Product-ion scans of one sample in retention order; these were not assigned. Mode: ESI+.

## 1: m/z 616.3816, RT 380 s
| Mass | INTENSITY |
| ----- | ----- |
| 247.9172 | 7 |
| 269.9232 | 9 |
| 274.9164 | 6 |
| 287.9337 | 10 |
| 289.9308 | 10 |
| 331.9442 | 14 |
| 349.9562 | 9 |
| 351.9482 | 11 |
| 353.9485 | 6 |
| 391.9683 | 6 |
| 393.9644 | 28 |
| 395.9618 | 5 |
| 413.9717 | 14 |
| 415.9689 | 16 |
| 455.9837 | 25 |
| 457.9704 | 7 |
| 475.9902 | 25 |
| 477.9837 | 52 |
| 486.2423 | 10 |
| 504.2613 | 6 |
| 540.0037 | 108 |
| 558.0176 | 44 |
| 560.3178 | 63 |
| 561.3234 | 23 |
| 562.3281 | 10 |
| 563.3360 | 5 |
| 616.3824 | 999 |

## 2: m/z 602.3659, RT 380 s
| Mass | INTENSITY |
| ----- | ----- |
| 279.1406 | 55 |
| 474.2399 | 28 |
| 535.3277 | 62 |
| 546.3010 | 86 |
| 547.2984 | 50 |
| 548.3181 | 94 |
| 549.3285 | 31 |
| 602.3658 | 999 |

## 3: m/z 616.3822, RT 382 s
| Mass | INTENSITY |
| ----- | ----- |
| 289.9310 | 5 |
| 331.9421 | 8 |
| 351.9488 | 7 |
| 393.9665 | 14 |
| 413.9689 | 12 |
| 415.9676 | 9 |
| 455.9821 | 14 |
| 475.9912 | 14 |
| 477.9865 | 23 |
| 486.2427 | 12 |
| 504.2561 | 12 |
| 540.0032 | 57 |
| 558.0163 | 18 |
| 560.3190 | 101 |
| 561.3230 | 34 |
| 562.3322 | 10 |
| 616.3818 | 999 |

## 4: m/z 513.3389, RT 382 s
| Mass | INTENSITY |
| ----- | ----- |
| 133.0389 | 242 |
| 135.0548 | 205 |
| 151.0504 | 104 |
| 153.0312 | 109 |
| 161.0370 | 597 |
| 162.0396 | 79 |
| 163.0522 | 711 |
| 164.0550 | 126 |
| 179.0496 | 418 |
| 180.0513 | 56 |
| 181.0283 | 999 |
| 181.0640 | 170 |
| 182.0311 | 113 |
| 189.0331 | 141 |
| 191.0509 | 117 |
| 207.0469 | 880 |
| 208.0494 | 103 |
| 209.0629 | 272 |
| 225.0586 | 346 |
| 235.0435 | 435 |
| 235.1163 | 59 |
| 236.0462 | 91 |
| 253.0563 | 523 |
| 256.2498 | 228 |
| 263.1121 | 205 |
| 281.1259 | 83 |
| 283.2494 | 213 |
| 309.1200 | 58 |

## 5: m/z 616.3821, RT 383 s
| Mass | INTENSITY |
| ----- | ----- |
| 289.9323 | 6 |
| 291.9281 | 5 |
| 331.9460 | 10 |
| 391.9705 | 5 |
| 393.9632 | 19 |
| 411.9722 | 6 |
| 413.9670 | 18 |
| 415.9647 | 9 |
| 455.9831 | 16 |
| 475.9893 | 25 |
| 477.9841 | 30 |
| 486.2429 | 15 |
| 504.2506 | 9 |
| 540.0040 | 68 |
| 558.0140 | 25 |
| 560.3179 | 97 |
| 561.3216 | 32 |
| 562.3323 | 21 |
| 616.3820 | 999 |

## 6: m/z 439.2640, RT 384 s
| Mass | INTENSITY |
| ----- | ----- |
| 133.0395 | 127 |
| 135.0543 | 51 |
| 151.0505 | 49 |
| 161.0345 | 244 |
| 162.0399 | 58 |
| 163.0538 | 142 |
| 179.0478 | 77 |
| 181.0269 | 195 |
| 182.0358 | 72 |
| 183.1275 | 139 |
| 189.0348 | 96 |
| 207.0463 | 263 |
| 209.0636 | 49 |
| 211.1270 | 62 |
| 229.1376 | 91 |
| 230.1398 | 58 |
| 235.0409 | 50 |
| 301.1042 | 103 |
| 437.1890 | 999 |

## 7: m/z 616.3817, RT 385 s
| Mass | INTENSITY |
| ----- | ----- |
| 204.9520 | 16 |
| 274.9189 | 25 |
| 289.9282 | 21 |
| 290.9099 | 15 |
| 291.9247 | 29 |
| 329.9478 | 21 |
| 331.9433 | 55 |
| 349.9542 | 16 |
| 351.9518 | 48 |
| 393.9647 | 78 |
| 395.9617 | 21 |
| 411.9734 | 20 |
| 413.9722 | 61 |
| 415.9688 | 34 |
| 455.9832 | 109 |
| 457.9802 | 26 |
| 475.9893 | 80 |
| 477.9867 | 164 |
| 486.2352 | 24 |
| 488.2511 | 21 |
| 493.9958 | 15 |
| 504.2487 | 17 |
| 540.0051 | 410 |
| 558.0164 | 141 |
| 560.3219 | 114 |
| 561.3207 | 43 |
| 562.3315 | 65 |
| 616.3829 | 999 |

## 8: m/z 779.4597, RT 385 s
| Mass | INTENSITY |
| ----- | ----- |
| 194.9819 | 20 |
| 603.5300 | 17 |
| 604.5363 | 27 |
| 723.3965 | 33 |
| 724.4054 | 18 |
| 779.4584 | 999 |

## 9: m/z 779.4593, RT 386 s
| Mass | INTENSITY |
| ----- | ----- |
| 437.1933 | 9 |
| 603.5322 | 12 |
| 604.5264 | 18 |
| 605.5433 | 13 |
| 649.3243 | 9 |
| 723.3983 | 76 |
| 724.4066 | 17 |
| 776.4553 | 8 |
| 779.4590 | 999 |

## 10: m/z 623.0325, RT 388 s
| Mass | INTENSITY |
| ----- | ----- |
| 289.9308 | 76 |
| 290.9146 | 40 |
| 331.9437 | 115 |
| 351.9489 | 68 |
| 353.9461 | 43 |
| 373.9549 | 47 |
| 393.9625 | 217 |
| 395.9601 | 38 |
| 413.9696 | 146 |
| 415.9648 | 128 |
| 455.9830 | 223 |
| 457.9773 | 50 |
| 475.9890 | 220 |
| 477.9846 | 402 |
| 540.0036 | 999 |
| 541.0049 | 110 |
| 558.0142 | 324 |
| 623.0318 | 952 |

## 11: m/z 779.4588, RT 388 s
| Mass | INTENSITY |
| ----- | ----- |
| 194.9825 | 77 |
| 603.5331 | 45 |
| 604.5303 | 64 |
| 605.3104 | 21 |
| 605.5468 | 30 |
| 723.4028 | 19 |
| 724.4099 | 24 |
| 776.4692 | 20 |
| 779.4583 | 999 |

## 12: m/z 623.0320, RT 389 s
| Mass | INTENSITY |
| ----- | ----- |
| 269.9246 | 49 |
| 287.9359 | 49 |
| 289.9300 | 57 |
| 291.9254 | 44 |
| 331.9441 | 128 |
| 333.9395 | 45 |
| 351.9515 | 71 |
| 353.9462 | 49 |
| 373.9563 | 43 |
| 393.9642 | 221 |
| 395.9596 | 40 |
| 413.9712 | 150 |
| 415.9676 | 139 |
| 455.9833 | 221 |
| 457.9789 | 64 |
| 475.9905 | 189 |
| 477.9844 | 366 |
| 478.9830 | 51 |
| 540.0045 | 999 |
| 541.0061 | 98 |
| 558.0156 | 340 |
| 623.0317 | 918 |

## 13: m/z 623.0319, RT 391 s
| Mass | INTENSITY |
| ----- | ----- |
| 125.9647 | 44 |
| 269.9231 | 41 |
| 289.9305 | 79 |
| 290.9153 | 50 |
| 291.9247 | 38 |
| 329.9474 | 41 |
| 331.9428 | 126 |
| 333.9390 | 41 |
| 351.9509 | 97 |
| 353.9478 | 50 |
| 393.9633 | 235 |
| 413.9693 | 154 |
| 415.9662 | 120 |
| 455.9828 | 185 |
| 457.9789 | 67 |
| 475.9893 | 212 |
| 477.9850 | 383 |
| 540.0035 | 999 |
| 541.0036 | 94 |
| 558.0146 | 333 |
| 623.0320 | 970 |

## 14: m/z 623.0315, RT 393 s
| Mass | INTENSITY |
| ----- | ----- |
| 125.9648 | 49 |
| 269.9233 | 52 |
| 287.9343 | 37 |
| 289.9300 | 82 |
| 290.9161 | 40 |
| 291.9276 | 40 |
| 309.9394 | 41 |
| 329.9477 | 53 |
| 331.9434 | 135 |
| 333.9381 | 41 |
| 351.9499 | 99 |
| 353.9474 | 54 |
| 373.9563 | 43 |
| 391.9675 | 38 |
| 393.9639 | 233 |
| 395.9575 | 38 |
| 413.9694 | 166 |
| 415.9659 | 169 |
| 416.9521 | 38 |
| 455.9827 | 224 |
| 457.9788 | 70 |
| 475.9895 | 232 |
| 477.9851 | 437 |
| 478.9872 | 47 |
| 540.0042 | 999 |
| 541.0074 | 118 |
| 558.0153 | 326 |
| 623.0317 | 852 |

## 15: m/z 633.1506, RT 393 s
| Mass | INTENSITY |
| ----- | ----- |
| 73.0134 | 17 |
| 207.0114 | 10 |
| 223.0482 | 24 |
| 224.0478 | 12 |
| 225.0296 | 16 |
| 227.0223 | 8 |
| 266.9891 | 9 |
| 283.0340 | 10 |
| 285.0001 | 18 |
| 285.9981 | 11 |
| 286.9904 | 8 |
| 299.0515 | 11 |
| 301.0475 | 8 |
| 355.0623 | 19 |
| 356.0653 | 29 |
| 357.0552 | 42 |
| 359.0159 | 13 |
| 361.0203 | 9 |
| 362.0137 | 8 |
| 373.0874 | 10 |
| 431.0798 | 8 |
| 631.4023 | 8 |
| 633.1501 | 999 |

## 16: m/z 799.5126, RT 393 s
| Mass | INTENSITY |
| ----- | ----- |
| 91.0076 | 13 |
| 151.0476 | 23 |
| 169.0619 | 14 |
| 184.0500 | 14 |
| 194.9821 | 219 |
| 219.1089 | 15 |
| 266.1363 | 16 |
| 279.1425 | 172 |
| 280.1453 | 18 |
| 360.2043 | 28 |
| 407.2330 | 319 |
| 408.2388 | 74 |
| 409.2426 | 14 |
| 410.2434 | 12 |
| 488.2935 | 238 |
| 489.2996 | 91 |
| 603.5270 | 30 |
| 604.5464 | 21 |
| 625.5117 | 13 |
| 652.4155 | 20 |
| 663.4080 | 182 |
| 664.4024 | 49 |
| 665.4092 | 16 |
| 738.4529 | 13 |
| 743.4478 | 15 |
| 796.5068 | 30 |
| 797.5187 | 39 |
| 799.5098 | 999 |

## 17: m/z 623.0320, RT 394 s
| Mass | INTENSITY |
| ----- | ----- |
| 125.9649 | 47 |
| 269.9243 | 43 |
| 287.9350 | 51 |
| 289.9298 | 67 |
| 290.9158 | 48 |
| 329.9483 | 43 |
| 331.9434 | 152 |
| 333.9400 | 51 |
| 351.9516 | 110 |
| 353.9451 | 45 |
| 373.9550 | 54 |
| 393.9634 | 227 |
| 395.9606 | 44 |
| 413.9714 | 141 |
| 415.9664 | 133 |
| 455.9825 | 194 |
| 457.9791 | 64 |
| 475.9904 | 242 |
| 477.9851 | 368 |
| 540.0039 | 999 |
| 541.0084 | 101 |
| 558.0146 | 306 |
| 559.0179 | 42 |
| 623.0314 | 871 |

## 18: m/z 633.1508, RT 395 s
| Mass | INTENSITY |
| ----- | ----- |
| 73.0133 | 13 |
| 223.0462 | 16 |
| 224.0464 | 24 |
| 225.0286 | 22 |
| 227.0205 | 19 |
| 266.9827 | 12 |
| 268.9796 | 9 |
| 281.0358 | 8 |
| 282.0361 | 10 |
| 284.9934 | 23 |
| 285.9982 | 10 |
| 286.9963 | 26 |
| 299.0482 | 41 |
| 300.0483 | 16 |
| 301.0454 | 38 |
| 343.0072 | 15 |
| 355.0596 | 47 |
| 356.0625 | 21 |
| 357.0587 | 61 |
| 358.0594 | 12 |
| 359.0562 | 10 |
| 360.0196 | 17 |
| 361.0096 | 8 |
| 362.0130 | 10 |
| 371.0949 | 10 |
| 373.0839 | 8 |
| 432.0849 | 9 |
| 633.1492 | 999 |

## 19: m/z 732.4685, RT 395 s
| Mass | INTENSITY |
| ----- | ----- |
| 279.1429 | 8 |
| 299.2450 | 8 |
| 431.2107 | 25 |
| 602.3318 | 9 |
| 674.3854 | 18 |
| 675.3946 | 8 |
| 676.4035 | 48 |
| 677.4056 | 20 |
| 730.4531 | 290 |
| 732.4677 | 999 |

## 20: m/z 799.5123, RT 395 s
| Mass | INTENSITY |
| ----- | ----- |
| 151.0486 | 11 |
| 194.9837 | 144 |
| 219.1032 | 35 |
| 266.1371 | 16 |
| 279.1453 | 120 |
| 280.1483 | 21 |
| 347.1939 | 15 |
| 360.2068 | 14 |
| 407.2342 | 390 |
| 408.2366 | 99 |
| 409.2391 | 28 |
| 437.1896 | 11 |
| 488.2948 | 285 |
| 489.2968 | 81 |
| 490.3028 | 12 |
| 577.3431 | 15 |
| 578.3471 | 26 |
| 603.5363 | 29 |
| 604.5399 | 14 |
| 625.5267 | 14 |
| 663.4106 | 123 |
| 664.4122 | 45 |
| 665.4171 | 17 |
| 733.4652 | 10 |
| 743.4474 | 10 |
| 796.5173 | 22 |
| 797.5328 | 30 |
| 799.5112 | 999 |

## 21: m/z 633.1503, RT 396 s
| Mass | INTENSITY |
| ----- | ----- |
| 203.0486 | 17 |
| 221.0595 | 11 |
| 223.0455 | 49 |
| 225.0455 | 29 |
| 227.0225 | 10 |
| 277.1285 | 15 |
| 281.0388 | 13 |
| 282.0368 | 11 |
| 283.0323 | 12 |
| 284.9964 | 36 |
| 285.9952 | 13 |
| 286.9959 | 18 |
| 299.0493 | 33 |
| 300.0529 | 18 |
| 301.0486 | 16 |
| 303.0117 | 11 |
| 312.1171 | 12 |
| 341.0100 | 11 |
| 355.0597 | 29 |
| 356.0640 | 52 |
| 357.0576 | 60 |
| 358.0607 | 22 |
| 359.0229 | 10 |
| 376.1373 | 11 |
| 431.0785 | 10 |
| 520.2673 | 11 |
| 633.1498 | 999 |

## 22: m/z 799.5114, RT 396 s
| Mass | INTENSITY |
| ----- | ----- |
| 151.0491 | 25 |
| 194.9825 | 236 |
| 219.1090 | 35 |
| 266.1380 | 17 |
| 279.1419 | 103 |
| 360.2100 | 31 |
| 402.2079 | 21 |
| 407.2353 | 417 |
| 408.2359 | 80 |
| 409.2391 | 20 |
| 429.2006 | 19 |
| 488.2939 | 374 |
| 489.2970 | 125 |
| 490.3013 | 25 |
| 503.2739 | 20 |
| 577.3474 | 52 |
| 578.3500 | 38 |
| 579.3480 | 18 |
| 603.5412 | 55 |
| 604.5312 | 17 |
| 625.5165 | 19 |
| 652.4182 | 22 |
| 663.4085 | 163 |
| 664.4089 | 48 |
| 732.4550 | 24 |
| 733.4635 | 17 |
| 797.5302 | 52 |
| 799.5101 | 999 |

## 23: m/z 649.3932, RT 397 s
| Mass | INTENSITY |
| ----- | ----- |
| 277.1326 | 15 |
| 279.1430 | 62 |
| 280.1440 | 24 |
| 283.2564 | 10 |
| 297.2684 | 11 |
| 311.2832 | 11 |
| 393.2089 | 10 |
| 509.4520 | 28 |
| 510.4547 | 20 |
| 519.2507 | 17 |
| 521.2708 | 19 |
| 522.2758 | 10 |
| 537.2808 | 10 |
| 539.2831 | 12 |
| 593.3282 | 84 |
| 594.3341 | 33 |
| 595.3472 | 100 |
| 596.3563 | 20 |
| 649.3928 | 999 |

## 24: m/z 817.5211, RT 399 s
| Mass | INTENSITY |
| ----- | ----- |
| 198.9523 | 24 |
| 279.1414 | 10 |
| 337.8434 | 11 |
| 645.4081 | 11 |
| 651.4073 | 20 |
| 761.4493 | 27 |
| 762.4713 | 10 |
| 814.5273 | 45 |
| 817.5220 | 999 |

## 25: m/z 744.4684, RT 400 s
| Mass | INTENSITY |
| ----- | ----- |
| 194.9840 | 9 |
| 577.5159 | 21 |
| 614.3280 | 9 |
| 688.4052 | 69 |
| 689.4073 | 16 |
| 690.4161 | 14 |
| 741.4447 | 6 |
| 744.4686 | 999 |

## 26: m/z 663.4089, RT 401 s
| Mass | INTENSITY |
| ----- | ----- |
| 279.1438 | 6 |
| 283.2522 | 9 |
| 311.2822 | 10 |
| 523.4701 | 39 |
| 524.4721 | 9 |
| 533.2692 | 12 |
| 607.3465 | 83 |
| 608.3469 | 25 |
| 609.3461 | 7 |
| 663.4083 | 999 |

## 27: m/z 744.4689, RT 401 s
| Mass | INTENSITY |
| ----- | ----- |
| 194.9836 | 15 |
| 577.5178 | 10 |
| 614.3327 | 11 |
| 688.4072 | 63 |
| 689.4057 | 24 |
| 690.4153 | 14 |
| 744.4676 | 999 |

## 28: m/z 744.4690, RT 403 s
| Mass | INTENSITY |
| ----- | ----- |
| 194.9826 | 7 |
| 577.5217 | 10 |
| 614.3311 | 8 |
| 632.3417 | 7 |
| 688.4057 | 58 |
| 689.4098 | 26 |
| 690.4179 | 15 |
| 691.4259 | 7 |
| 744.4681 | 999 |

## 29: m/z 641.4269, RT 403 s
| Mass | INTENSITY |
| ----- | ----- |
| 187.0547 | 393 |
| 189.0712 | 202 |
| 215.0524 | 610 |
| 217.0676 | 310 |
| 219.0476 | 621 |
| 233.0641 | 951 |
| 234.0668 | 158 |
| 235.0793 | 428 |
| 243.0494 | 343 |
| 245.0650 | 213 |
| 261.0608 | 999 |
| 261.1350 | 165 |
| 263.0767 | 966 |
| 264.0840 | 152 |
| 275.1139 | 402 |
| 279.0738 | 861 |
| 289.0588 | 209 |
| 289.1311 | 749 |
| 297.0842 | 152 |
| 307.0696 | 879 |
| 308.0728 | 156 |
| 317.1275 | 946 |
| 318.1318 | 190 |
| 325.0809 | 243 |
| 335.1371 | 351 |
| 363.2072 | 165 |
| 381.1454 | 160 |
| 391.2053 | 258 |

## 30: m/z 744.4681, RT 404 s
| Mass | INTENSITY |
| ----- | ----- |
| 194.9845 | 17 |
| 577.5203 | 16 |
| 614.3342 | 11 |
| 632.3336 | 8 |
| 663.4191 | 5 |
| 688.4042 | 70 |
| 689.4100 | 26 |
| 690.4141 | 14 |
| 744.4681 | 999 |

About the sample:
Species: Staphylococcus sp.
MS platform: impact HD
Preparation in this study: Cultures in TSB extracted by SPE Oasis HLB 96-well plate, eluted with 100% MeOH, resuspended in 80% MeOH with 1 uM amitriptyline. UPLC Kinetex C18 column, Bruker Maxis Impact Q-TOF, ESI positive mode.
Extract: SPE HLB, 100% MeOH elution
Material: culture extract of skin isolate
Medium: TSB
Setting: human skin isolate
Project: Human Skin Microbiome Isolates
Tags: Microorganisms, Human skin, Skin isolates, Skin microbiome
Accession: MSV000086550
